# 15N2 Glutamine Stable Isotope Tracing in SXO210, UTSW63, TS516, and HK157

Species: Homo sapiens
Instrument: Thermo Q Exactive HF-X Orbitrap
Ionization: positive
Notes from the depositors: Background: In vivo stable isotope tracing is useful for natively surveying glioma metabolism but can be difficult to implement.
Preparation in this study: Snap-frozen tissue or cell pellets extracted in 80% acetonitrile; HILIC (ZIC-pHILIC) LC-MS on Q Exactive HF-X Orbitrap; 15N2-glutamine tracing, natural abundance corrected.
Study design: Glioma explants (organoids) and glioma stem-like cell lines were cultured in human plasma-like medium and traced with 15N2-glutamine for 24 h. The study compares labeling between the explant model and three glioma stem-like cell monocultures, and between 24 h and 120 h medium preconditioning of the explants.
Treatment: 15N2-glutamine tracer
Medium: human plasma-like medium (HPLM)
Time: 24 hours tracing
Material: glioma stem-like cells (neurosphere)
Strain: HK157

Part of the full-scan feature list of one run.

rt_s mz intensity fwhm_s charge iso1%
543 393.978 1.2e5 11 - -
543 304.898 6.4e4 13 - -
543 431.934 4.6e4 11 - -
543 137.046 3.1e4 13 - -
543 892.289 3.0e4 8 - -
544 387.970 1.5e5 11 - -
544 370.999 4.9e4 9 - -
544 371.036 3.5e4 6 - -
544 349.054 3.4e4 14 - -
544 382.876 3.0e4 12 - -
544 452.879 2.5e4 7 - -
544 367.990 2.2e4 23 - -
545 468.854 2.4e4 9 - -
545 73.076 2.3e4 9 - -
545 281.967 2.2e4 8 - -
546 351.012 5.5e4 8 - -
546 122.077 5.0e4 12 - -
546 222.000 4.6e4 38 - -
548 191.066 8.9e4 11 - -
548 122.089 2.6e4 13 - -
548 492.240 2.5e4 7 - -
548 96.928 2.1e4 11 - -
549 129.102 2.4e4 8 - -
549 613.055 2.3e4 7 - -
550 562.153 3.0e4 9 - -
550 464.968 3.0e4 12 - -
550 486.951 3.0e4 9 - -
550 465.991 2.9e4 12 - -
550 504.962 2.5e4 9 - -
550 115.086 2.4e4 14 - -
550 172.116 2.2e4 15 - -
550 338.946 2.2e4 7 - -
550 520.934 2.2e4 9 - -
551 428.035 3.1e5 11 1 12
551 331.053 3.0e5 6 1 9
551 85.028 2.9e5 8 - -
551 185.042 2.7e5 8 - -
551 293.097 2.6e5 6 1 8
551 360.995 1.6e5 8 - -
551 336.948 1.6e5 8 - -
